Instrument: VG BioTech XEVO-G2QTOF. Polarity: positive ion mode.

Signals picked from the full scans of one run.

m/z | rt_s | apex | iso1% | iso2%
96.962 | 442 | 3.6e2 | - | -
154.992 | 443 | 5.0e2 | - | -
156.967 | 443 | 4.6e2 | - | -
171.994 | 443 | 5.9e2 | - | -
241.887 | 443 | 3.5e2 | - | -
89.504 | 443 | 5.4e2 | - | -
141.984 | 443 | 4.4e2 | - | -
199.991 | 443 | 5.0e2 | - | -
171.150 | 443 | 4.4e2 | - | -
174.958 | 444 | 4.0e2 | - | -
112.520 | 444 | 5.5e2 | - | -
113.017 | 445 | 6.1e2 | - | -
113.965 | 446 | 3.5e2 | - | -
201.976 | 446 | 4.4e2 | - | -
199.988 | 446 | 4.6e2 | - | -
140.997 | 446 | 3.9e2 | - | -
110.522 | 447 | 4.0e2 | - | -
182.964 | 447 | 3.5e2 | - | -
99.514 | 447 | 3.5e2 | - | -
171.151 | 447 | 3.4e2 | - | -
156.967 | 448 | 4.6e2 | - | -
201.977 | 448 | 3.6e2 | - | -
141.984 | 448 | 3.8e2 | - | -
98.514 | 448 | 4.9e2 | - | -
111.524 | 448 | 4.8e2 | - | -
128.952 | 449 | 8.2e2 | - | -
228.268 | 449 | 4.8e2 | - | -
182.965 | 449 | 3.6e2 | - | -
186.983 | 449 | 4.4e2 | - | -
171.152 | 449 | 3.8e2 | - | -
96.961 | 449 | 3.6e2 | - | -
89.503 | 450 | 3.9e2 | - | -
140.997 | 450 | 3.5e2 | - | -
113.963 | 450 | 3.5e2 | - | -
158.004 | 451 | 4.3e2 | - | -
156.967 | 451 | 3.8e2 | - | -
112.519 | 451 | 6.0e2 | - | -
137.988 | 451 | 4.6e2 | - | -
90.508 | 451 | 8.1e2 | - | -
102.129 | 451 | 4.1e2 | - | -
169.979 | 452 | 6.8e2 | - | -
156.993 | 452 | 3.6e2 | - | -
171.152 | 452 | 3.5e2 | - | -
159.965 | 453 | 4.0e2 | - | -
284.914 | 453 | 3.7e2 | - | -
241.887 | 453 | 5.5e2 | - | -
91.505 | 454 | 4.4e2 | - | -
186.986 | 454 | 5.1e2 | - | -
140.994 | 454 | 4.4e2 | - | -
282.912 | 454 | 3.8e2 | - | -
184.982 | 454 | 6.2e2 | - | -
91.502 | 455 | 5.6e2 | - | -
90.502 | 455 | 4.1e2 | - | -
171.149 | 455 | 4.2e2 | - | -
171.994 | 455 | 3.8e2 | - | -
141.984 | 455 | 4.5e2 | - | -
98.514 | 455 | 4.0e2 | - | -
128.949 | 455 | 3.7e2 | - | -
99.515 | 455 | 3.4e2 | - | -
110.523 | 456 | 4.2e2 | - | -
241.885 | 456 | 5.0e2 | 23 | -
111.986 | 456 | 3.4e2 | - | -
158.002 | 456 | 3.5e2 | - | -
182.987 | 457 | 7.8e2 | - | -
171.995 | 457 | 4.5e2 | - | -
113.018 | 457 | 4.8e2 | - | -
141.000 | 457 | 3.4e2 | - | -
113.965 | 458 | 4.3e2 | - | -
91.506 | 458 | 4.9e2 | - | -
137.988 | 458 | 4.8e2 | - | -
110.524 | 458 | 3.6e2 | - | -
141.987 | 458 | 4.2e2 | - | -
169.978 | 459 | 6.1e2 | - | -
141.984 | 460 | 4.2e2 | - | -
199.990 | 460 | 5.6e2 | - | -
89.502 | 460 | 3.4e2 | - | -
110.523 | 460 | 3.7e2 | - | -
140.996 | 460 | 4.0e2 | - | -
102.128 | 461 | 4.2e2 | - | -
96.962 | 461 | 4.1e2 | - | -
91.506 | 461 | 5.7e2 | - | -
90.509 | 461 | 6.6e2 | - | -
171.152 | 461 | 4.1e2 | - | -
98.513 | 462 | 4.5e2 | - | -
158.004 | 463 | 3.8e2 | - | -
241.882 | 463 | 3.5e2 | - | -
89.507 | 463 | 8.1e2 | - | -
154.991 | 463 | 6.5e2 | - | -
98.516 | 463 | 4.0e2 | - | -
131.538 | 463 | 3.4e2 | - | -
137.989 | 463 | 5.5e2 | - | -
102.129 | 463 | 4.2e2 | - | -
156.967 | 464 | 3.5e2 | - | -
241.885 | 464 | 5.2e2 | - | -
91.507 | 464 | 3.6e2 | - | -
223.990 | 464 | 3.4e2 | - | -
91.504 | 464 | 4.5e2 | - | -
186.985 | 464 | 3.7e2 | - | -
150.028 | 464 | 4.8e2 | - | -
199.990 | 465 | 4.2e2 | - | -
113.018 | 466 | 5.4e2 | - | -
112.520 | 466 | 5.3e2 | - | -
91.502 | 466 | 4.5e2 | - | -
156.992 | 466 | 3.6e2 | - | -
90.503 | 466 | 5.6e2 | - | -
156.967 | 466 | 3.4e2 | - | -
241.884 | 466 | 4.4e2 | - | -
199.988 | 466 | 4.8e2 | - | -
154.992 | 467 | 6.6e2 | - | -
137.988 | 467 | 4.6e2 | - | -
96.961 | 467 | 4.3e2 | - | -
284.910 | 467 | 3.8e2 | - | -
140.997 | 468 | 3.5e2 | - | -
102.129 | 469 | 4.1e2 | - | -
96.963 | 469 | 3.6e2 | - | -
182.986 | 469 | 8.2e2 | - | -
91.506 | 469 | 4.0e2 | - | -
90.499 | 469 | 3.7e2 | - | -
91.503 | 471 | 5.0e2 | - | -
165.983 | 471 | 3.5e2 | - | -
140.996 | 471 | 5.2e2 | - | -
143.960 | 472 | 3.8e2 | - | -
110.522 | 472 | 3.9e2 | - | -
172.170 | 472 | 3.5e2 | - | -
159.965 | 472 | 3.4e2 | - | -
169.979 | 472 | 8.0e2 | - | -
128.952 | 473 | 7.5e2 | - | -
99.513 | 473 | 3.6e2 | - | -
158.003 | 473 | 3.4e2 | - | -
113.964 | 473 | 6.5e2 | - | -
141.984 | 473 | 4.7e2 | - | -
282.912 | 473 | 3.6e2 | - | -
171.151 | 473 | 4.0e2 | - | -
199.990 | 473 | 3.6e2 | - | -
91.507 | 473 | 5.2e2 | - | -
171.995 | 473 | 5.6e2 | - | -
201.977 | 474 | 3.5e2 | - | -
91.504 | 474 | 3.9e2 | - | -
241.885 | 474 | 3.4e2 | - | -
113.018 | 474 | 7.3e2 | - | -
199.989 | 474 | 4.5e2 | - | -
102.129 | 474 | 3.7e2 | - | -
223.990 | 474 | 4.8e2 | - | -
91.506 | 475 | 4.3e2 | - | -
98.513 | 475 | 5.3e2 | - | -
284.912 | 475 | 3.8e2 | - | -
90.508 | 476 | 8.3e2 | - | -
141.959 | 476 | 8.2e2 | - | -
186.984 | 476 | 5.2e2 | - | -
171.995 | 476 | 4.3e2 | - | -
243.887 | 476 | 3.7e2 | - | -
116.072 | 477 | 7.8e2 | - | -
102.129 | 477 | 3.6e2 | - | -
110.521 | 477 | 3.7e2 | - | -
143.958 | 477 | 3.4e2 | - | -
140.994 | 478 | 3.7e2 | - | -
91.507 | 478 | 5.3e2 | - | -
158.004 | 478 | 4.3e2 | - | -
141.985 | 479 | 5.8e2 | - | -
186.982 | 479 | 6.3e2 | - | -
91.504 | 479 | 6.7e2 | - | -
90.501 | 480 | 5.1e2 | - | -
201.978 | 480 | 4.0e2 | - | -
112.522 | 481 | 4.6e2 | - | -
113.965 | 481 | 3.5e2 | - | -
110.522 | 481 | 4.6e2 | - | -
171.994 | 481 | 4.9e2 | - | -
199.994 | 482 | 3.6e2 | - | -
1045.581 | 482 | 5.0e2 | - | -
90.502 | 482 | 3.6e2 | - | -
241.884 | 482 | 3.4e2 | - | -
241.887 | 482 | 4.1e2 | - | -
143.961 | 482 | 3.6e2 | - | -
96.962 | 483 | 4.0e2 | - | -
91.506 | 483 | 5.8e2 | - | -
113.965 | 483 | 4.9e2 | - | -
154.992 | 484 | 7.2e2 | - | -
96.962 | 484 | 3.6e2 | - | -
91.504 | 484 | 5.1e2 | - | -
182.963 | 484 | 4.1e2 | - | -
171.995 | 484 | 3.7e2 | - | -
140.999 | 484 | 3.4e2 | - | -
171.151 | 485 | 4.4e2 | - | -
158.004 | 485 | 4.3e2 | - | -
140.996 | 485 | 4.9e2 | - | -
1041.336 | 486 | 4.3e2 | - | -
286.312 | 486 | 4.2e2 | - | -
241.887 | 486 | 3.5e2 | - | -
137.989 | 486 | 4.5e2 | - | -
111.986 | 486 | 3.6e2 | - | -
141.956 | 486 | 6.4e2 | - | -
116.069 | 486 | 4.6e2 | - | -
169.975 | 486 | 3.6e2 | - | -
91.502 | 486 | 3.6e2 | - | -
143.961 | 486 | 4.3e2 | - | -
113.965 | 486 | 4.4e2 | - | -
182.964 | 487 | 3.4e2 | - | -
116.072 | 487 | 7.9e2 | - | -
141.984 | 487 | 5.3e2 | - | -
91.502 | 487 | 3.7e2 | - | -
169.979 | 488 | 6.3e2 | - | -
99.512 | 488 | 3.4e2 | - | -
91.505 | 488 | 5.6e2 | - | -
282.915 | 488 | 3.6e2 | - | -
182.964 | 488 | 4.2e2 | - | -
110.522 | 489 | 4.6e2 | - | -
284.912 | 489 | 3.8e2 | - | -
286.308 | 490 | 5.0e2 | 31 | -
171.150 | 490 | 3.8e2 | - | -
91.501 | 490 | 5.6e2 | - | -
154.991 | 490 | 4.9e2 | - | -
286.312 | 490 | 5.0e2 | - | -
201.979 | 490 | 3.4e2 | - | -
201.976 | 491 | 4.3e2 | - | -
140.997 | 491 | 4.1e2 | - | -
169.978 | 491 | 5.3e2 | - | -
199.988 | 491 | 3.6e2 | - | -
154.991 | 491 | 4.0e2 | - | -
241.880 | 491 | 3.6e2 | - | -
171.994 | 491 | 3.6e2 | - | -
241.886 | 491 | 5.2e2 | - | -
98.513 | 492 | 3.8e2 | - | -
182.986 | 492 | 7.6e2 | - | -
113.965 | 492 | 4.4e2 | - | -
102.129 | 492 | 4.0e2 | - | -
159.968 | 492 | 3.6e2 | - | -
156.992 | 493 | 3.9e2 | - | -
169.982 | 493 | 4.2e2 | - | -
116.072 | 493 | 8.0e2 | - | -
143.960 | 493 | 4.2e2 | - | -
241.884 | 494 | 3.6e2 | - | -
171.994 | 494 | 4.1e2 | - | -
137.989 | 494 | 4.2e2 | - | -
284.908 | 495 | 4.1e2 | - | -
154.991 | 495 | 4.0e2 | - | -
110.523 | 495 | 3.7e2 | - | -
284.911 | 496 | 3.4e2 | - | -
241.880 | 496 | 3.5e2 | - | -
223.991 | 496 | 3.5e2 | - | -
113.964 | 496 | 3.8e2 | 15 | -
140.995 | 496 | 4.0e2 | - | -
169.981 | 496 | 4.8e2 | - | -
98.513 | 497 | 3.7e2 | - | -
90.499 | 497 | 3.6e2 | - | -
241.885 | 497 | 4.8e2 | - | -
99.513 | 497 | 3.4e2 | - | -
91.504 | 498 | 5.4e2 | - | -
112.520 | 498 | 7.0e2 | - | -
223.986 | 498 | 3.6e2 | - | -
154.990 | 498 | 5.5e2 | - | -
171.993 | 499 | 3.6e2 | - | -
111.518 | 500 | 6.7e2 | - | -
143.958 | 500 | 3.8e2 | - | -
98.512 | 501 | 3.5e2 | - | -
171.152 | 501 | 3.4e2 | - | -
89.504 | 501 | 6.9e2 | - | -
169.978 | 502 | 4.8e2 | - | -
171.994 | 502 | 4.5e2 | - | -
182.983 | 502 | 5.5e2 | - | -
284.913 | 503 | 3.9e2 | - | -
90.500 | 503 | 7.3e2 | - | -
158.004 | 503 | 4.0e2 | - | -
114.017 | 503 | 3.6e2 | - | -
91.502 | 503 | 6.4e2 | - | -
156.991 | 503 | 3.7e2 | - | -
171.149 | 504 | 4.0e2 | - | -
241.880 | 504 | 3.7e2 | - | -
201.977 | 504 | 3.4e2 | - | -
89.504 | 504 | 5.1e2 | - | -
129.125 | 504 | 4.1e2 | - | -
227.033 | 504 | 3.5e2 | - | -
223.990 | 504 | 3.5e2 | - | -
131.535 | 505 | 3.8e2 | - | -
99.514 | 505 | 3.6e2 | - | -
141.984 | 505 | 6.0e2 | - | -
112.519 | 505 | 5.6e2 | - | -
129.128 | 505 | 6.5e2 | - | -
110.522 | 506 | 6.3e2 | - | -
112.516 | 506 | 3.5e2 | - | -
143.960 | 506 | 4.3e2 | - | -
284.911 | 506 | 5.8e2 | - | -
171.993 | 506 | 3.6e2 | - | -
128.949 | 506 | 4.8e2 | - | -
102.129 | 507 | 4.0e2 | - | -
141.984 | 507 | 6.3e2 | - | -
143.960 | 508 | 3.8e2 | - | -
199.989 | 508 | 3.9e2 | - | -
130.965 | 508 | 5.5e2 | - | -
110.521 | 508 | 3.5e2 | - | -
169.979 | 508 | 4.7e2 | - | -
99.514 | 508 | 3.4e2 | - | -
171.151 | 509 | 3.6e2 | - | -
113.965 | 509 | 3.9e2 | - | -
112.517 | 509 | 3.5e2 | - | -
140.997 | 509 | 5.0e2 | - | -
102.129 | 510 | 4.0e2 | - | -
182.963 | 510 | 3.4e2 | - | -
131.534 | 510 | 3.9e2 | - | -
91.505 | 511 | 6.6e2 | - | -
143.961 | 511 | 4.3e2 | - | -
140.999 | 511 | 4.2e2 | - | -
140.996 | 512 | 5.0e2 | - | -
91.505 | 512 | 6.0e2 | - | -
113.965 | 512 | 3.4e2 | - | -
182.987 | 513 | 7.3e2 | - | -
158.003 | 513 | 3.9e2 | - | -
186.985 | 513 | 5.3e2 | - | -
182.985 | 514 | 6.0e2 | - | -
110.523 | 514 | 5.8e2 | - | -
182.961 | 514 | 3.4e2 | - | -
284.912 | 514 | 3.7e2 | - | -
284.915 | 514 | 5.2e2 | - | -
201.977 | 514 | 3.6e2 | - | -
98.512 | 514 | 3.6e2 | - | -
186.982 | 515 | 6.2e2 | - | -
140.996 | 515 | 5.0e2 | - | -
91.501 | 515 | 6.6e2 | - | -
128.952 | 515 | 4.9e2 | - | -
99.514 | 516 | 3.9e2 | - | -
98.513 | 516 | 3.9e2 | - | -
89.508 | 516 | 5.3e2 | - | -
171.150 | 516 | 3.8e2 | - | -
186.980 | 516 | 5.2e2 | - | -
131.534 | 516 | 4.2e2 | - | -
169.978 | 517 | 4.7e2 | - | -
182.967 | 517 | 3.7e2 | - | -
116.071 | 517 | 6.8e2 | - | -
141.986 | 517 | 4.1e2 | - | -
223.989 | 517 | 4.1e2 | - | -
113.964 | 518 | 4.0e2 | - | -
113.019 | 518 | 6.8e2 | - | -
141.962 | 518 | 3.7e2 | - | -
284.912 | 519 | 4.2e2 | - | -
102.131 | 519 | 3.6e2 | - | -
111.117 | 519 | 5.2e2 | - | -
89.504 | 519 | 5.2e2 | - | -
201.976 | 519 | 3.9e2 | - | -
99.513 | 520 | 3.7e2 | - | -
143.959 | 520 | 4.4e2 | - | -
241.886 | 520 | 4.0e2 | - | -
223.988 | 520 | 3.6e2 | - | -
130.965 | 521 | 4.5e2 | - | -
91.506 | 521 | 4.4e2 | - | -
140.996 | 521 | 5.1e2 | - | -
98.512 | 522 | 3.5e2 | - | -
137.988 | 522 | 3.5e2 | - | -
91.504 | 524 | 6.5e2 | - | -
89.509 | 524 | 5.5e2 | - | -
130.967 | 524 | 5.1e2 | - | -
156.991 | 524 | 3.6e2 | - | -
154.990 | 525 | 4.2e2 | - | -
110.524 | 525 | 4.5e2 | - | -
91.507 | 525 | 3.6e2 | - | -
518.324 | 526 | 4.3e2 | - | -
99.513 | 526 | 3.8e2 | - | -
171.149 | 527 | 3.6e2 | - | -
141.984 | 527 | 6.3e2 | - | -
156.992 | 527 | 4.4e2 | - | -
223.987 | 527 | 3.5e2 | - | -
130.967 | 527 | 5.9e2 | - | -
102.128 | 528 | 4.7e2 | - | -
91.500 | 528 | 6.0e2 | - | -
141.958 | 528 | 5.0e2 | - | -
241.885 | 529 | 3.6e2 | - | -
186.983 | 529 | 6.5e2 | - | -
89.508 | 529 | 7.7e2 | - | -
115.964 | 529 | 3.8e2 | - | -
109.523 | 530 | 3.8e2 | - | -
137.987 | 531 | 3.7e2 | - | -
156.990 | 531 | 3.6e2 | - | -
140.996 | 532 | 6.9e2 | - | -
213.148 | 532 | 5.3e2 | - | -
182.964 | 533 | 3.4e2 | - | -
286.906 | 533 | 3.4e2 | - | -
181.123 | 533 | 7.0e2 | - | -
99.513 | 533 | 3.5e2 | - | -
243.885 | 534 | 3.4e2 | - | -
154.990 | 534 | 3.8e2 | - | -
154.992 | 534 | 3.9e2 | - | -
223.989 | 535 | 3.6e2 | - | -
284.911 | 535 | 5.5e2 | - | -
89.504 | 535 | 4.1e2 | - | -
90.500 | 535 | 4.9e2 | - | -
186.980 | 535 | 4.8e2 | - | -
102.129 | 535 | 6.9e2 | - | -
284.910 | 536 | 4.6e2 | - | -
158.004 | 536 | 3.7e2 | - | -
131.534 | 536 | 3.5e2 | - | -
519.324 | 536 | 3.4e2 | - | -
141.960 | 536 | 7.6e2 | - | -
130.968 | 537 | 5.0e2 | - | -
284.915 | 537 | 3.5e2 | - | -
169.978 | 537 | 4.0e2 | - | -
171.148 | 537 | 3.4e2 | - | -
143.959 | 538 | 3.3e2 | - | -
99.512 | 538 | 3.7e2 | - | -
519.330 | 538 | 3.6e2 | - | -
91.507 | 538 | 5.4e2 | - | -
128.951 | 538 | 4.7e2 | - | -
171.148 | 538 | 3.6e2 | - | -
